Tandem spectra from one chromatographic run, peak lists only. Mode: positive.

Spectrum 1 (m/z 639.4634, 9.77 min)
main peaks (above 10% of base peak):
81.0308; 99.0804; 117.0903; 175.1337; 186.1243; 215.1456; 233.1762; 244.1649; 247.8307; 248.1654; 267.1763; 273.1808; 380.2452; 389.2517; 409.2719; 409.7823; 438.2842; 438.7927; 447.2919; 467.3051; 467.8088; 496.3283; 505.3304; 563.3689; 636.9390; 637.1824; 637.4269; 637.6812

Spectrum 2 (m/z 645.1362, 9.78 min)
main peaks (above 10% of base peak):
81.0319; 87.0439; 99.0795; 117.0913; 157.1070; 157.1219; 175.1335; 186.1229; 233.1737; 244.1671; 247.8277; 248.1662; 267.1793; 273.1856; 286.8582; 305.8708; 306.2093; 325.2207; 363.9122; 380.2506; 389.2510; 409.2679; 447.2903; 467.3115; 505.3336; 525.3522; 563.3751; 621.4196

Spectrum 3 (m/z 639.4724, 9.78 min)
main peaks (above 10% of base peak):
81.0311; 99.0798; 117.0882; 157.1005; 175.1308; 186.1254; 215.1454; 233.1776; 244.1673; 247.8287; 248.1666; 267.1776; 273.1874; 302.2039; 351.2238; 371.2373; 389.2546; 409.2756; 409.7704; 438.2836; 438.7896; 447.2975; 467.3063; 496.3298; 525.3562; 563.3729; 621.4179; 637.1767

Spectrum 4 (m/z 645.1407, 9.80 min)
main peaks (above 10% of base peak):
81.0311; 87.0439; 99.0790; 117.0921; 175.1347; 186.1229; 215.1440; 233.1748; 247.8289; 248.1613; 267.1769; 273.1890; 302.2088; 305.8753; 325.2198; 331.2166; 389.2516; 409.2686; 438.2873; 438.7869; 447.2947; 448.3024; 467.3054; 496.3315; 496.8337; 505.3337; 563.3770; 621.4230

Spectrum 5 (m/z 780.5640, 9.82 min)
main peaks (above 10% of base peak):
81.0300; 87.0439; 99.0796; 101.0943; 117.0902; 175.1316; 215.1417; 306.2065; 325.2172; 380.2487; 389.2517; 438.2893; 447.2933; 467.3085; 467.8084; 496.3313; 505.3358; 525.3506; 525.8548; 554.3675; 554.8814; 583.3931; 583.8971; 612.4116; 619.4053; 621.4252; 679.4678; 737.5018

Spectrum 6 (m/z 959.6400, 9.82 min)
main peaks (above 10% of base peak):
87.0436; 621.4217; 957.1658; 957.6650; 959.6440
other peaks (below 10%):
99.0762; 117.0898; 175.1308; 313.1985; 331.2114; 447.2871; 505.3386; 563.3752; 679.4540; 680.4625; 737.5047; 738.5099; 795.5423; 853.5934; 854.5956; 911.6193; 936.6334; 937.1469; 937.6372; 955.7025; 956.2053; 957.5793; 957.9886

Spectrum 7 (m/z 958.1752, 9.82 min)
main peaks (above 10% of base peak):
87.0430; 117.0900; 175.1326; 203.1294; 233.1738; 389.2600; 447.2932; 505.3395; 563.3817; 621.4203; 622.4208; 679.4585; 680.4750; 737.5030; 738.5024; 795.5446; 796.5535; 853.5900; 854.6017; 911.6219; 912.6313; 936.6456; 937.1335; 937.6384; 938.1458; 954.7001; 955.1859; 956.2009

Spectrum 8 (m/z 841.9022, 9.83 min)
main peaks (above 10% of base peak):
87.0442; 99.0818; 115.0742; 206.1457; 337.1066; 389.2612; 422.2926; 438.2964; 447.2955; 467.3147; 525.3456; 554.3694; 612.9210; 641.9280; 679.4678; 737.5026; 783.5365; 783.8843; 784.2181; 784.5385; 784.8916; 795.5488; 820.5482; 839.2502; 839.9308; 840.2668
other peaks (below 10%):
233.1603; 621.4084

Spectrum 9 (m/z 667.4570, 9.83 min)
main peaks (above 10% of base peak):
81.0310; 117.0927; 175.1369; 284.8154; 285.8549; 293.1963; 302.7045; 337.0944; 381.3788; 415.9347; 416.2740; 458.8050; 496.2763; 505.3254; 524.8568; 525.3634; 612.4249; 647.6400; 648.1091; 648.4487; 659.4124; 660.1381; 660.5289; 664.4794; 665.3428; 665.4732; 665.6427; 667.4523

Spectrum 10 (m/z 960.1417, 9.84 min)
main peaks (above 10% of base peak):
957.1611; 957.6697; 958.1895; 960.1443
other peaks (below 10%):
87.0441; 157.1207; 233.1754; 389.2509; 447.2944; 505.3355; 563.3800; 621.4175; 622.4252; 679.4659; 737.5054; 738.5065; 795.5525; 853.5932; 854.5910; 911.6246; 912.6241; 936.6392; 937.1329; 937.6393; 956.1984; 956.7053; 957.5674; 957.9809

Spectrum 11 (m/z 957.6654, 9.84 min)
main peaks (above 10% of base peak):
81.0317; 87.0442; 117.0898; 157.1063; 175.1383; 389.2507; 447.2949; 505.3366; 563.3798; 621.4161; 679.4679; 737.5067; 795.5375; 853.5828; 911.6319; 936.6481; 937.1436; 937.6296; 954.6843; 955.1901; 955.6983; 957.6694
other peaks (below 10%):
302.2061; 564.3774; 680.4678; 738.5089; 938.1454; 950.1732

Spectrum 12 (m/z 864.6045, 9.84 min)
main peaks (above 10% of base peak):
860.2579; 860.5881; 860.9183; 861.2632; 862.1267; 862.6247; 864.6025
other peaks (below 10%):
81.0325; 90.9787; 115.0767; 164.9249; 168.9879; 215.1574; 365.1413; 371.2403; 543.0116; 613.4156; 628.3763; 630.3549; 668.9718; 783.8597; 785.5287; 791.0132; 841.5690; 842.6030; 844.0724; 845.5726; 861.5975

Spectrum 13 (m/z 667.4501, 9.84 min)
main peaks (above 10% of base peak):
87.0438; 117.0915; 175.1316; 247.8308; 305.8751; 366.1428; 409.2708; 563.3875; 647.6537; 648.1075; 648.4523; 648.7814; 667.4548
other peaks (below 10%):
81.0281; 100.1153; 162.9163; 244.1671; 247.1674; 283.2809; 313.1966; 317.8890; 337.0950; 387.2299; 554.3801; 562.3704; 649.1187; 651.7896; 665.6755

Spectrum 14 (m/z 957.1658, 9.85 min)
main peaks (above 10% of base peak):
81.0290; 87.0440; 117.0904; 145.0855; 157.1046; 175.1336; 203.1310; 261.1691; 447.2947; 505.3399; 563.3772; 564.3807; 621.4153; 679.4639; 680.4584; 737.4986; 738.4953; 795.5491; 853.5934; 854.5875; 911.6385; 936.6443; 937.1447; 937.6445; 938.1393; 939.6107; 954.6910; 957.1653

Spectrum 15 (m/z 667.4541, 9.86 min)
main peaks (above 10% of base peak):
81.0287; 175.1361; 665.9500; 667.4562
other peaks (below 10%):
87.0446; 115.0721; 185.1134; 186.1254; 215.1450; 233.1798; 267.1779; 293.3454; 313.1975; 447.3013; 466.9713; 516.8660; 562.3658; 647.6396; 648.1055; 648.7805; 664.4487; 665.1277; 665.4805; 665.6943

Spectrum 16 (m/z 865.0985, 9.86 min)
main peaks (above 10% of base peak):
860.5842; 860.9175; 861.2610; 861.5909; 862.1219; 863.5642; 865.0997
other peaks (below 10%):
99.0795; 117.0937; 175.1389; 176.1439; 215.1453; 233.1745; 351.2494; 533.2599; 561.3953; 592.2698; 747.5503; 782.2031; 784.2266; 792.3416; 841.5791; 841.9244; 842.5882; 842.9213; 844.1040; 862.6224; 863.1212

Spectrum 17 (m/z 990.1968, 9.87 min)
main peaks (above 10% of base peak):
987.2181; 987.7212; 988.6678; 990.1931
other peaks (below 10%):
87.0442; 99.0785; 117.0886; 244.1561; 337.0992; 365.1329; 603.9213; 650.9717; 735.4901; 794.5342; 877.2405; 902.6407; 903.6328; 960.1572; 960.6716; 961.1923; 961.6718; 969.6942; 981.7599; 986.0900; 986.2139; 986.7181; 988.1974; 988.2905

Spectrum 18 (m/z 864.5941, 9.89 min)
main peaks (above 10% of base peak):
337.1077; 841.9185; 860.2521; 860.5812; 860.8593; 860.9213; 861.2271; 861.2599; 861.5920; 861.9167; 862.6198; 864.5916
other peaks (below 10%):
157.1248; 216.9882; 255.2322; 337.8902; 389.2663; 429.2755; 784.5526; 785.5453; 786.5334; 841.5826; 845.0732; 859.9330; 860.4755; 861.0278; 861.9796; 862.0991

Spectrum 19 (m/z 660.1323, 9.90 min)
main peaks (above 10% of base peak):
81.0295; 99.0781; 117.0914; 186.1263; 243.1521; 302.2067; 310.2162; 331.2202; 380.2530; 429.2765; 447.2958; 503.3193; 551.3261; 656.7828; 657.0964; 657.4437; 657.7719; 658.1149; 658.4460
other peaks (below 10%):
115.0733; 351.2266; 359.2400; 372.2370; 389.2603; 408.2680; 447.8087; 515.8369; 525.3554

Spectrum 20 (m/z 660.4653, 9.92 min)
main peaks (above 10% of base peak):
81.0320; 99.0817; 117.0928; 157.1024; 175.1326; 186.1219; 215.1445; 227.8096; 233.1717; 248.1701; 305.8686; 337.1041; 389.2569; 429.2740; 438.2923; 447.2935; 467.3075; 467.8175; 554.8788; 657.4423; 657.7754; 658.1136; 658.4454
other peaks (below 10%):
116.0784; 158.9614; 438.8028; 525.3583; 642.7704

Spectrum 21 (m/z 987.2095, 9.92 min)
main peaks (above 10% of base peak):
81.0324; 87.0490; 117.0883; 177.1385; 273.6986; 313.2025; 337.1066; 366.1462; 447.3062; 505.3442; 564.3952; 621.4581; 622.4234; 679.4576; 795.5499; 797.5678; 853.5780; 902.6194; 903.1130; 903.6163; 969.6676; 970.6586; 976.7559; 979.2014; 980.5771; 984.7352; 985.2365; 987.2014

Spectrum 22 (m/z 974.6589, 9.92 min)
main peaks (above 10% of base peak):
117.0913; 919.3154; 952.1694; 972.1901; 974.6676
other peaks (below 10%):
87.0438; 115.0750; 186.1255; 215.1505; 233.1800; 271.1273; 291.2207; 337.1006; 338.1083; 504.3065; 505.3311; 563.3794; 737.5042; 784.2121; 806.5519; 835.5886; 853.5912; 919.6565; 951.6339; 951.6937; 964.6710; 971.6719; 972.6987

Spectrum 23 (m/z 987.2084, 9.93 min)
main peaks (above 10% of base peak):
87.0436; 117.0899; 157.1183; 157.8861; 175.1301; 273.2137; 313.1959; 337.1206; 365.1420; 389.2531; 447.2849; 505.3426; 561.3656; 563.3690; 662.4470; 668.1330; 679.4598; 680.4689; 735.4735; 737.4800; 795.5448; 796.5543; 853.5992; 854.5711; 880.6134; 911.6420; 913.6588; 987.2029

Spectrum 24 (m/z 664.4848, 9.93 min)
main peaks (above 10% of base peak):
81.0321; 99.0799; 117.0910; 215.1463; 233.1764; 244.1673; 247.8249; 267.1768; 273.1842; 311.2923; 325.2188; 331.2096; 380.2468; 409.2638; 438.2836; 447.2912; 467.8262; 496.3284; 505.3373; 525.3542; 563.3739; 583.3852; 621.4139; 661.4534

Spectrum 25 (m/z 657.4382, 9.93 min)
main peaks (above 10% of base peak):
81.0307; 99.0801; 117.0877; 157.1177; 185.1285; 233.1725; 248.1655; 267.1052; 267.1774; 273.1894; 286.8617; 306.1998; 313.1984; 338.1068; 339.1048; 369.2508; 371.2397; 380.2494; 389.2486; 438.2794; 445.2755; 448.2945; 467.3094; 495.3286; 505.3308; 583.3890; 654.4276; 657.4414

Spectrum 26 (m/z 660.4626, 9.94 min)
main peaks (above 10% of base peak):
81.0289; 87.0426; 99.0764; 115.0733; 117.0893; 175.1315; 186.1243; 215.1532; 228.8178; 233.1749; 267.1763; 273.1886; 286.8637; 313.2004; 337.1067; 351.2233; 380.2382; 389.2560; 408.2595; 447.2960; 467.3275; 503.2975; 621.4213; 632.9333; 657.4458; 657.7751; 658.1062; 658.4431

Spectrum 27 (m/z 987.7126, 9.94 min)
main peaks (above 10% of base peak):
87.0433; 115.0758; 117.0897; 157.1278; 175.1300; 337.1004; 447.2950; 505.3333; 621.4156; 679.4692; 737.4980; 738.4969; 853.5781; 911.6436; 984.7368; 985.2183; 987.7090
other peaks (below 10%):
233.1738; 291.2216; 338.1107; 389.2392; 563.3834; 613.1382; 795.5418; 912.6222; 966.6729; 968.6908; 972.6650

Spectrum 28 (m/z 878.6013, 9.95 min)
main peaks (above 10% of base peak):
876.1127; 876.6132; 878.6006
other peaks (below 10%):
87.0476; 157.1213; 198.1200; 215.1671; 247.8281; 327.1776; 333.1344; 333.2170; 337.1086; 416.4648; 445.2151; 516.0910; 525.8492; 545.3679; 612.9077; 641.4359; 719.4468; 783.5361; 795.5359; 855.5703; 856.0927; 874.6225; 875.5374; 875.5909; 875.6876

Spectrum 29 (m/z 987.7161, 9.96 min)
main peaks (above 10% of base peak):
87.0441; 99.0804; 117.0914; 175.1333; 255.1575; 313.2015; 337.0986; 371.2457; 389.2571; 447.3069; 505.3384; 563.3825; 621.4141; 679.4692; 737.5048; 738.4991; 795.5467; 796.5468; 853.5878; 965.6523; 969.6602; 983.6974; 984.7478; 986.1816; 987.7148
other peaks (below 10%):
159.1433; 506.3417; 985.2456

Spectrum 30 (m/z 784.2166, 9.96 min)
main peaks (above 10% of base peak):
781.8900; 782.2278; 782.5590; 784.2106
other peaks (below 10%):
81.0302; 87.0448; 117.0902; 175.1318; 233.1759; 273.1855; 325.2229; 363.9155; 383.2660; 389.2590; 438.2885; 447.2897; 467.3101; 496.3284; 505.3368; 525.3577; 554.3793; 555.3762; 563.3834; 583.3969; 621.4248; 679.4575; 680.4632; 737.5037

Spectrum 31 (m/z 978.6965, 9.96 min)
main peaks (above 10% of base peak):
81.0310; 87.0434; 101.0947; 115.0762; 117.0918; 157.1187; 175.1312; 215.1586; 233.1708; 244.1644; 273.1877; 447.2964; 505.3400; 563.3918; 679.4504; 737.5103; 795.5486; 853.5797; 854.5819; 952.1707; 969.6799; 974.6663; 975.1717; 975.6736; 976.1683; 976.6703
other peaks (below 10%):
159.1422; 680.4658

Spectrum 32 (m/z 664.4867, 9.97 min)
main peaks (above 10% of base peak):
81.0317; 87.0432; 99.0805; 117.0895; 157.1187; 175.1346; 186.1285; 215.1481; 233.1734; 244.1690; 247.8311; 267.1784; 273.1874; 286.8667; 305.8764; 306.2097; 325.2182; 389.2522; 409.2681; 438.2937; 447.2950; 467.3098; 496.3279; 505.3374; 554.3726; 563.3759; 621.4226; 661.4460

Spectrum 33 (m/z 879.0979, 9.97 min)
main peaks (above 10% of base peak):
337.1046; 855.5901; 856.0935; 876.1210; 876.6245; 877.1279; 879.1036
other peaks (below 10%):
117.0930; 157.1232; 175.1329; 267.1772; 429.2854; 438.2950; 657.1259; 783.5586; 783.8873; 792.0983; 797.5693; 821.3845; 844.5754; 848.8608; 857.5848; 875.1009; 875.6443; 876.8112; 876.9205; 876.9825; 877.2876

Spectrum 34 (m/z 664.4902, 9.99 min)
main peaks (above 10% of base peak):
81.0315; 87.0454; 101.0948; 117.0904; 175.1322; 186.1242; 215.1457; 233.1781; 247.8290; 267.1775; 273.1883; 305.8766; 325.2193; 380.2452; 383.2624; 389.2549; 409.2669; 438.2912; 447.2955; 467.3115; 467.8109; 505.3314; 563.3770; 564.3741; 621.4202; 641.4352; 660.1279

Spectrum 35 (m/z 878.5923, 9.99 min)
main peaks (above 10% of base peak):
876.1143; 876.6196; 878.5998
other peaks (below 10%):
115.0718; 157.1267; 264.1784; 337.1052; 354.2704; 496.3347; 583.3931; 657.7903; 783.5623; 828.5873; 834.3143; 855.5990; 856.1098; 856.6024; 857.0866; 857.6110; 874.6169; 874.6583; 874.9023; 875.1091; 875.2164; 875.2435; 875.6837; 876.2552; 876.9836

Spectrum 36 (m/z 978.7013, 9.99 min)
main peaks (above 10% of base peak):
81.0306; 87.0471; 99.0803; 101.0974; 115.0757; 117.0905; 159.1365; 175.1321; 186.1295; 215.1469; 233.1724; 302.2037; 331.2260; 360.2503; 389.2638; 503.3250; 621.4179; 737.5012; 784.1928; 795.5373; 796.5400; 853.5797; 911.6218; 912.6415; 974.6703; 975.1658; 975.6664; 976.7178

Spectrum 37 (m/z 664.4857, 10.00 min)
main peaks (above 10% of base peak):
81.0299; 87.0442; 99.0803; 117.0899; 157.1214; 175.1318; 186.1243; 215.1449; 233.1715; 247.8297; 255.1539; 267.1775; 273.1890; 286.8612; 302.2085; 305.8755; 306.2076; 313.1981; 389.2536; 409.2675; 438.2838; 447.2953; 467.3085; 496.3282; 505.3370; 563.3760; 621.4206; 661.4514

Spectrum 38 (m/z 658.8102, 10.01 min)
main peaks (above 10% of base peak):
81.0317; 99.0805; 101.0951; 115.0742; 117.0918; 157.1212; 175.1306; 186.1244; 206.1374; 233.1730; 247.8311; 267.1816; 273.1837; 302.2057; 305.8728; 337.1100; 351.2200; 380.2401; 380.7391; 389.2517; 438.2878; 447.2980; 467.3095; 467.8098; 505.3344; 554.3729; 554.8798; 621.4166

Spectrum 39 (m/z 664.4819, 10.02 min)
main peaks (above 10% of base peak):
81.0305; 87.0431; 99.0807; 101.0950; 117.0903; 157.1219; 175.1342; 186.1237; 206.1393; 215.1450; 233.1760; 244.1652; 267.1771; 286.8567; 305.8716; 306.2074; 325.2160; 331.2174; 351.2270; 389.2515; 409.2692; 438.2904; 447.2916; 467.3103; 496.3322; 505.3325; 563.3801; 621.4188

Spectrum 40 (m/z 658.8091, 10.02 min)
main peaks (above 10% of base peak):
81.0317; 87.0452; 99.0794; 101.0963; 117.0907; 175.1312; 186.1242; 215.1454; 233.1747; 244.1675; 247.8313; 248.1660; 267.1748; 273.1864; 313.1995; 325.2232; 380.2464; 389.2527; 409.2774; 438.2878; 438.7883; 447.2927; 467.3036; 496.3353; 496.8284; 505.3285; 525.3468; 583.3907

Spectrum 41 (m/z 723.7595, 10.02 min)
main peaks (above 10% of base peak):
87.0426; 101.0690; 278.9335; 284.1591; 337.1052; 340.1182; 363.9096; 429.2646; 438.2895; 472.8176; 581.3792; 583.3841; 640.4102; 666.1395; 667.4595; 667.7918; 668.1249; 668.7983; 669.1489; 685.4409; 686.4525; 704.4696; 720.1354; 720.5194; 720.8016; 721.4416; 721.5041; 721.5984

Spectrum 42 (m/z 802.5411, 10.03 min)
main peaks (above 10% of base peak):
81.0308; 87.0454; 99.0801; 227.1272; 338.0974; 417.2408; 641.9390; 783.5526; 784.5486; 786.5455; 787.2049; 795.5557; 798.8682; 799.5016; 799.5555; 800.5480; 800.8958; 802.5378
other peaks (below 10%):
117.0881; 203.1318; 233.1769; 258.1620; 270.7149; 337.1079; 368.2545; 498.6803; 533.3331; 784.2272

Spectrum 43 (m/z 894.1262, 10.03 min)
main peaks (above 10% of base peak):
117.0886; 157.1241; 186.1250; 337.1134; 366.1420; 368.9986; 816.0659; 841.6165; 841.9258; 842.2545; 890.6047; 890.9723; 891.1437; 891.6513; 892.1422; 894.1187
other peaks (below 10%):
81.0321; 137.1078; 140.0437; 200.1316; 225.0230; 337.2412; 423.2597; 621.4134; 679.4774; 765.4944; 775.0301; 792.1867

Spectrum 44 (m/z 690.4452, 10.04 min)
main peaks (above 10% of base peak):
101.0703; 190.9029; 341.1965; 467.8222; 554.8717; 577.9497; 667.4571; 667.7927; 668.1262; 668.4613; 668.7877; 686.4669; 686.8022; 687.1370; 687.2402; 687.4653; 687.8121; 688.1364; 688.4614
other peaks (below 10%):
107.9667; 163.0026; 164.8880; 198.1274; 619.3648; 621.4415; 657.9711; 667.6182; 687.0123

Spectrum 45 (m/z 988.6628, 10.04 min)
main peaks (above 10% of base peak):
986.1808; 986.6868; 988.6637
other peaks (below 10%):
81.0321; 87.0437; 117.0903; 337.1020; 389.2523; 505.3349; 563.3856; 621.4198; 622.4173; 679.4626; 737.5046; 738.5061; 795.5400; 853.5848; 854.5914; 911.6317; 912.6368; 965.6517; 966.1682; 966.6678; 969.6808; 979.1967; 984.7231; 985.2215; 985.7303

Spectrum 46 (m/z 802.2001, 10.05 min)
main peaks (above 10% of base peak):
87.0453; 447.2882; 783.5456; 783.8737; 799.2316; 799.5834; 800.5500; 802.2050
other peaks (below 10%):
157.1208; 186.1293; 261.1688; 337.1132; 341.2315; 359.7555; 374.2509; 444.3249; 445.2602; 467.3054; 487.3229; 667.4528; 727.8787; 750.5647; 784.2098; 787.8662; 798.5601; 799.6387; 800.0462; 800.6447

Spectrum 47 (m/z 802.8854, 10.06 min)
main peaks (above 10% of base peak):
337.1107; 667.7858; 784.2119; 799.5256; 800.5612; 800.8898; 801.2211; 802.8859
other peaks (below 10%):
87.0434; 203.1299; 267.1690; 275.2109; 325.2245; 445.2806; 447.2931; 649.4140; 667.4597; 735.6080; 737.5134; 761.3361; 766.4857; 783.8685; 784.8974; 799.4706; 799.5782; 800.0364; 800.2331; 801.2927

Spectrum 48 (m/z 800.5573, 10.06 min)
main peaks (above 10% of base peak):
87.0426; 117.0902; 200.1259; 233.1804; 287.1948; 302.2163; 313.1925; 337.1010; 351.2293; 383.2591; 668.1293; 737.4943; 783.5443; 783.8654; 784.2129; 787.2006; 797.2859; 797.5588; 797.6456; 798.5305; 798.8889; 800.5537

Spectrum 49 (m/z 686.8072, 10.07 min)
main peaks (above 10% of base peak):
175.1295; 190.9085; 229.1355; 265.8247; 278.9309; 302.2161; 331.7408; 337.1050; 351.1664; 351.2372; 371.2431; 380.2415; 664.6888; 666.9738; 667.1290; 667.4554; 667.5665; 667.7881; 668.1237; 668.4492; 669.1318; 678.7645; 683.4559; 683.9102; 684.5148; 684.8221; 685.1378; 686.8113

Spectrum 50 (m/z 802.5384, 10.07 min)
main peaks (above 10% of base peak):
87.0449; 800.5545; 800.8929; 802.5400
other peaks (below 10%):
81.0323; 99.0792; 101.0984; 117.0893; 157.1058; 203.1259; 243.1790; 276.8452; 363.2448; 387.2336; 475.2963; 525.3564; 660.9535; 768.6024; 783.5324; 783.8642; 784.2161; 784.8730; 795.5402; 798.9089; 799.2302; 799.4843; 799.5260; 799.5881

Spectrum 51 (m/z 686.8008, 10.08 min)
main peaks (above 10% of base peak):
99.0799; 115.0742; 117.0919; 667.4512; 667.7877; 668.1281; 684.4779; 684.8067; 686.8020
other peaks (below 10%):
87.0443; 135.0982; 221.1201; 229.1409; 338.1212; 350.2200; 375.8814; 380.3817; 445.2787; 505.3591; 518.1801; 563.3672; 643.4500; 668.5052; 676.5362; 679.4470; 680.1431; 683.4081; 685.1424

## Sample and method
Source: Homo sapiens
MS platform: maXis
Preparation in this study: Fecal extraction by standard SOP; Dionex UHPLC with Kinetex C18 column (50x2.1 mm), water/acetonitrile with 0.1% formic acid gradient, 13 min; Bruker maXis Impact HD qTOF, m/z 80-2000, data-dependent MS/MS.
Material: feces
Title: Danone fermentation study
Keywords: fecal, fermentation, fermented foods
MassIVE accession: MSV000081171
